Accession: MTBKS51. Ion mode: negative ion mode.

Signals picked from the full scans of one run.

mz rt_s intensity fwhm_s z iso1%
1007.286 122 1.7e1 3 - -
629.197 122 8.1e0 6 - -
313.940 122 6.1e0 3 - -
665.061 122 2.1e1 3 - -
183.015 122 1.5e1 6 - -
133.051 123 2.9e1 4 - -
161.043 123 2.7e1 11 - -
134.990 123 6.1e0 6 - -
114.055 123 3.4e1 4 - -
1192.379 123 2.9e1 5 - -
130.086 124 3.8e1 3 - -
1080.324 124 1.8e1 8 - -
359.983 124 1.4e1 3 - -
664.051 124 2.2e1 8 - -
926.758 125 1.1e1 6 - -
1260.357 125 4.1e0 4 - -
1079.815 125 2.5e1 4 - -
1193.359 125 9.1e0 6 - -
743.206 125 6.1e0 4 - -
1232.856 126 3.6e1 4 - -
1232.386 126 2.9e1 6 1 86
665.077 126 2.0e1 5 - -
926.273 126 1.7e1 5 - -
101.936 126 5.2e0 5 - -
808.235 126 2.2e1 5 - -
808.751 126 2.2e1 3 - -
113.023 126 1.9e1 8 - -
1617.475 126 1.1e1 4 - -
1324.417 127 4.3e1 4 - -
160.894 127 6.1e0 5 - -
1385.423 127 3.5e1 6 1 74
911.251 127 9.1e0 5 - -
1412.390 127 6.1e0 2 - -
661.189 128 2.7e1 5 - -
1304.410 128 7.1e0 4 - -
1845.066 128 7.1e0 6 - -
685.184 129 3.0e1 4 - -
422.033 129 1.4e1 3 - -
376.035 129 1.7e1 3 - -
1691.520 129 1.5e1 4 2 131
1151.346 129 8.8e0 6 - -
927.288 129 8.1e0 4 - -
152.906 129 7.1e0 5 - -
119.035 131 7.2e0 5 - -
1845.066 131 7.1e0 6 - -
396.033 132 1.7e1 4 - -
565.053 132 1.7e1 7 - -
101.027 132 1.1e1 4 - -
1540.015 132 3.0e0 4 - -
147.063 133 3.4e1 2 - -
116.930 133 1.7e1 12 - -
113.023 133 1.4e1 4 - -
141.016 133 1.4e1 4 - -
1691.993 133 8.6e0 4 - -
1167.860 133 4.1e0 5 - -
553.050 134 4.1e1 4 - -
135.048 135 1.4e1 3 - -
949.302 135 1.2e1 3 - -
723.179 135 4.1e0 4 - -
362.030 135 3.3e1 3 - -
372.047 137 3.0e1 3 - -
645.096 137 8.1e0 4 - -
1692.535 137 6.1e0 3 - -
403.144 137 3.0e0 3 - -
284.126 138 1.8e1 2 - -
183.015 138 1.4e1 7 - -
1255.389 138 1.1e1 4 - -
326.094 139 2.6e1 3 - -
306.079 139 2.1e1 6 - -
1087.785 139 3.0e0 6 - -
1086.831 140 1.5e1 5 - -
103.039 140 6.1e0 4 - -
1393.914 140 7.1e0 3 - -
468.040 141 1.3e1 6 - -
103.919 141 1.0e1 4 - -
145.054 141 6.1e0 3 - -
144.044 142 2.4e1 3 - -
565.052 142 1.6e1 5 - -
306.074 143 1.7e1 4 - -
368.981 144 2.2e1 3 - -
503.036 145 3.5e1 3 - -
473.062 145 1.2e1 3 - -
340.022 145 9.1e0 2 - -
400.072 145 6.1e0 5 - -
341.094 145 2.7e1 5 - -
486.036 145 2.4e1 3 - -
179.039 145 1.7e1 4 - -
612.147 145 1.6e1 2 - -
156.898 145 5.3e0 3 - -
206.978 146 9.1e0 7 - -
495.019 146 6.1e0 4 - -
417.111 146 1.8e1 3 - -
103.054 146 1.6e1 2 - -
302.977 146 3.6e0 3 - -
183.013 147 1.8e1 10 - -
134.993 147 5.1e0 6 - -
101.027 148 2.6e1 3 - -
508.083 148 1.6e1 4 - -
115.923 148 6.1e0 7 - -
528.007 148 4.1e0 4 - -
402.992 148 3.2e1 3 - -
344.082 148 2.1e1 4 - -
113.024 148 1.5e1 5 - -
423.013 148 9.3e0 3 - -
360.986 148 6.2e0 3 - -
111.006 150 3.8e1 3 - -
487.990 150 2.3e1 4 - -
102.950 150 1.7e1 3 - -
159.889 150 5.1e0 5 - -
449.114 151 1.7e1 4 - -
376.037 151 8.6e0 9 - -
178.980 151 8.1e0 4 - -
156.891 153 4.1e0 5 - -
495.030 154 1.1e1 4 - -
146.945 154 3.0e0 4 - -
815.054 154 3.2e1 4 - -
458.937 155 3.5e1 3 - -
248.851 155 3.0e1 3 - -
829.053 155 2.8e1 3 - -
465.056 155 2.6e1 3 - -
358.025 155 2.4e1 3 - -
745.113 155 2.3e1 3 - -
853.024 155 4.2e1 3 - -
464.049 155 3.9e1 4 - -
506.944 155 3.4e1 3 - -
152.898 155 2.7e1 4 - -
500.954 155 2.3e1 3 - -
378.983 155 2.1e1 2 - -
195.033 155 1.8e1 3 - -
438.006 155 1.7e1 3 - -
426.003 155 1.1e1 3 - -
461.030 156 2.3e1 5 - -
226.874 156 1.9e1 4 - -
196.890 156 1.1e1 6 - -
625.092 157 1.3e1 3 - -
102.947 158 1.8e1 3 - -
1076.286 158 1.7e1 3 - -
509.057 159 1.8e1 8 - -
116.928 159 2.2e1 26 - -
114.059 159 1.5e1 4 - -
306.073 159 1.4e1 4 - -
404.961 159 9.1e0 4 - -
740.212 159 6.1e0 4 - -
152.012 160 3.9e1 3 - -
403.044 160 2.8e1 4 - -
566.047 160 1.2e1 3 - -
457.003 160 4.1e0 4 - -
376.053 161 4.4e1 3 - -
175.059 161 1.0e1 3 - -
101.021 161 8.2e0 3 - -
128.932 161 4.1e0 5 - -
271.016 163 4.3e1 2 - -
565.041 163 1.2e1 4 - -
612.148 163 8.1e0 5 - -
162.983 165 9.5e0 6 - -
338.087 165 2.8e1 3 - -
113.025 165 2.1e0 4 - -
206.973 169 1.1e1 5 - -
145.926 170 5.1e0 10 - -
611.141 171 3.2e1 10 - -
306.076 171 1.5e1 3 - -
103.919 171 1.3e1 4 - -
146.944 171 8.1e0 6 - -
115.917 172 4.1e0 5 - -
173.874 173 5.7e0 4 - -
175.051 173 1.2e1 3 - -
1030.263 173 1.1e1 4 - -
116.926 174 1.8e1 5 - -
1030.286 174 1.2e1 5 - -
593.170 175 2.4e1 4 - -
417.118 175 9.1e0 3 - -
121.031 176 7.1e0 5 - -
463.045 177 3.8e1 5 - -
134.988 177 1.2e1 6 - -
103.923 177 1.0e1 3 - -
837.230 177 8.1e0 3 - -
1030.274 179 2.3e1 5 - -
612.139 180 9.1e0 5 - -
101.022 180 3.0e0 5 - -
183.012 181 1.5e1 4 - -
203.967 181 6.9e0 4 - -
897.314 182 5.2e0 2 - -
423.026 182 4.1e0 5 - -
517.144 182 3.0e1 3 - -
272.087 182 8.4e0 6 - -
307.090 183 8.1e0 3 - -
138.012 183 3.0e0 6 - -
103.916 184 6.1e0 5 - -
190.929 185 7.5e0 7 - -
183.016 185 1.8e1 7 - -
1030.240 185 1.6e1 5 - -
612.132 185 5.1e0 4 - -
111.007 186 1.8e1 2 - -
134.872 186 4.1e0 4 - -
112.987 187 5.7e0 5 - -
390.131 188 4.5e1 3 - -
612.157 188 9.7e0 5 - -
395.155 190 2.0e1 2 - -
102.947 192 2.0e1 28 - -
1473.516 192 9.1e0 4 - -
672.170 192 6.1e0 3 - -
347.135 193 2.7e1 4 - -
384.989 193 2.4e1 4 - -
217.017 193 8.1e0 4 - -
117.055 193 3.9e1 3 - -
153.020 193 2.2e1 3 - -
162.087 193 1.5e1 3 - -
602.094 193 5.1e0 5 - -
135.043 194 3.6e1 4 - -
163.040 194 1.4e1 3 - -
100.929 194 5.1e0 3 - -
492.076 196 4.1e0 3 - -
267.086 197 4.3e1 3 - -
388.078 197 1.6e1 3 - -
501.993 197 1.6e1 5 - -
111.009 198 3.0e0 3 - -
275.155 199 2.5e1 2 - -
103.920 199 7.2e0 5 - -
137.009 199 4.5e1 6 - -
306.071 199 1.6e1 5 - -
162.981 199 9.3e0 5 - -
102.951 200 2.1e1 6 - -
162.891 200 8.1e0 5 - -
183.017 200 1.7e1 12 - -
134.988 200 1.4e1 6 - -
968.093 200 3.0e0 2 - -
592.029 203 3.9e1 3 - -
988.198 203 3.4e1 3 - -
152.899 203 2.3e1 6 - -
766.048 203 1.7e1 4 - -
1030.261 203 1.6e1 4 - -
1069.218 203 2.6e1 2 - -
1264.236 204 4.5e1 3 - -
921.084 204 4.0e1 4 - -
461.035 204 2.9e1 4 - -
269.027 204 1.9e1 3 - -
115.916 204 9.7e0 7 - -
915.131 204 9.4e0 5 - -
868.084 204 3.8e1 3 - -
785.971 204 2.9e1 2 - -
152.894 205 3.0e1 3 - -
845.119 205 1.8e1 4 - -
168.888 205 1.4e1 4 - -
654.165 205 1.3e1 4 - -
597.934 205 4.5e1 4 - -
567.002 205 1.4e1 5 - -
420.006 205 1.3e1 4 - -
499.963 206 3.4e1 5 - -
489.024 206 1.7e1 7 - -
500.979 208 8.1e0 2 - -
453.053 209 2.2e1 3 - -
784.146 210 3.2e1 7 - -
259.960 210 1.2e1 2 - -
477.051 210 1.2e1 5 - -
611.142 211 1.4e1 2 - -
113.023 211 5.1e0 7 - -
478.046 211 9.5e0 3 - -
1056.350 212 8.1e0 6 - -
123.032 212 5.1e0 3 - -
138.055 212 1.4e1 4 - -
115.921 212 8.6e0 7 - -
637.149 212 7.8e0 3 - -
145.931 212 4.4e0 4 - -
102.946 213 1.5e1 3 - -
1216.403 213 1.4e1 3 1 57
117.929 213 5.1e0 2 - -
191.038 213 4.2e1 3 - -
293.126 213 2.2e1 4 - -
785.146 214 1.6e1 9 - -
176.007 214 1.2e1 2 - -
135.047 214 8.1e0 6 - -
441.065 214 6.1e0 3 - -
183.015 214 1.6e1 11 - -
898.193 214 9.1e0 4 - -
496.058 215 1.8e1 5 - -
162.987 215 1.0e1 6 - -
1216.439 215 1.1e1 4 - -
449.206 216 1.3e1 3 - -
135.043 216 1.2e1 5 - -
134.984 216 9.1e0 5 - -
175.053 216 1.0e1 4 - -
845.130 217 2.4e1 5 - -
351.120 217 1.6e1 2 - -
1376.959 217 1.3e1 5 - -
1376.481 217 6.1e0 6 - -
1288.399 217 5.1e0 2 - -
162.990 217 1.2e1 3 - -
229.018 218 7.1e0 3 - -
152.905 218 7.1e0 4 - -
178.848 218 4.1e0 4 - -
1282.359 218 4.0e0 4 - -
118.996 219 6.1e0 6 - -
443.098 219 6.1e0 3 - -
134.869 220 7.1e0 7 - -
582.175 221 1.3e1 4 - -
484.040 221 1.1e1 6 - -
683.261 221 3.4e1 4 - -
784.150 221 2.5e1 8 - -
102.947 221 1.9e1 5 - -
494.084 221 9.1e0 6 - -
509.086 222 3.4e1 4 - -
386.117 222 9.1e0 3 - -
190.047 223 1.6e1 4 - -
134.986 223 7.1e0 6 - -
112.982 223 5.1e0 5 - -
351.118 223 3.3e1 4 - -
457.105 223 1.2e1 3 - -
462.021 223 8.1e0 5 - -
183.016 224 1.5e1 3 - -
857.134 225 3.5e1 3 1 57
501.117 225 3.4e1 4 - -
794.122 225 1.6e1 3 - -
1136.274 225 7.4e0 5 - -
102.952 225 1.1e1 7 - -
742.967 225 6.1e0 3 - -
555.034 225 6.1e0 4 - -
218.863 225 4.1e0 4 - -
1138.226 226 2.6e1 4 - -
101.024 226 1.9e1 3 - -
492.110 227 3.5e1 4 - -
812.311 229 3.4e1 4 - -
102.946 229 1.8e1 3 - -
396.167 229 3.8e1 3 - -
277.068 229 2.0e1 5 - -
990.239 229 1.1e1 5 - -
552.176 230 4.4e1 2 - -
439.035 230 2.2e1 4 - -
940.101 230 1.0e1 4 - -
860.130 230 3.7e1 3 - -
484.044 230 3.3e1 6 - -
211.027 230 3.0e1 3 - -
600.094 230 1.1e1 6 - -
367.107 231 3.7e1 3 - -
970.080 231 3.1e1 4 - -
237.081 231 2.5e1 2 - -
646.961 231 1.7e1 3 - -
1005.303 231 1.7e1 3 - -
821.163 231 8.1e0 5 - -
472.099 231 4.1e0 5 - -
526.046 231 3.2e1 5 - -
115.919 231 8.4e0 6 - -
896.116 232 2.1e1 4 - -
581.182 232 3.2e1 3 - -
907.183 232 1.1e1 3 - -
521.172 233 4.3e1 3 - -
879.177 235 3.2e1 6 - -
573.012 235 1.4e1 5 - -
102.950 235 1.2e1 5 - -
713.105 235 3.6e1 3 - -
248.849 235 3.4e1 3 - -
891.181 235 2.9e1 4 - -
1012.045 235 2.6e1 3 - -
1002.201 235 2.2e1 3 - -
885.146 235 1.9e1 2 - -
515.020 235 1.4e1 5 - -
629.940 235 1.4e1 4 - -
627.951 236 3.7e1 4 - -
695.126 236 2.7e1 5 - -
537.037 236 2.6e1 2 - -
152.897 236 2.2e1 3 - -
663.133 236 1.6e1 4 - -
653.141 236 1.4e1 5 - -
499.048 236 4.4e1 3 - -
573.998 236 3.3e1 3 - -
547.023 236 3.2e1 2 - -
512.054 236 2.3e1 3 - -
926.088 236 1.8e1 3 - -
597.014 236 1.0e1 2 - -
387.032 237 2.5e1 4 - -
654.132 237 1.9e1 3 - -
916.087 238 2.5e1 4 - -
536.004 238 3.4e1 2 - -
828.112 238 7.1e0 5 - -
787.218 239 2.2e1 3 - -
756.191 239 1.7e1 3 - -
183.012 239 1.6e1 7 - -
447.064 240 4.4e1 4 - -
769.220 240 4.2e1 4 - -
325.092 240 3.5e1 2 - -
121.029 240 3.2e1 4 - -
1255.332 240 3.1e1 4 - -
429.003 240 7.7e0 3 - -
627.144 240 1.0e1 4 - -
223.131 241 2.9e1 4 - -
706.194 241 2.8e1 3 - -
101.025 241 1.3e1 2 - -
352.102 242 3.8e1 4 - -
195.067 242 2.9e1 3 - -
473.158 242 2.2e1 4 - -
829.311 242 1.9e1 4 - -
836.355 242 1.9e1 3 - -
601.062 242 1.2e1 3 - -
814.320 242 9.0e0 6 - -
842.315 242 8.1e0 4 - -
607.194 242 1.4e1 4 - -
718.220 242 9.6e0 4 - -
371.103 243 3.0e1 3 - -
467.998 243 1.7e1 3 - -
162.981 243 9.1e0 5 - -
377.082 244 2.4e1 2 - -
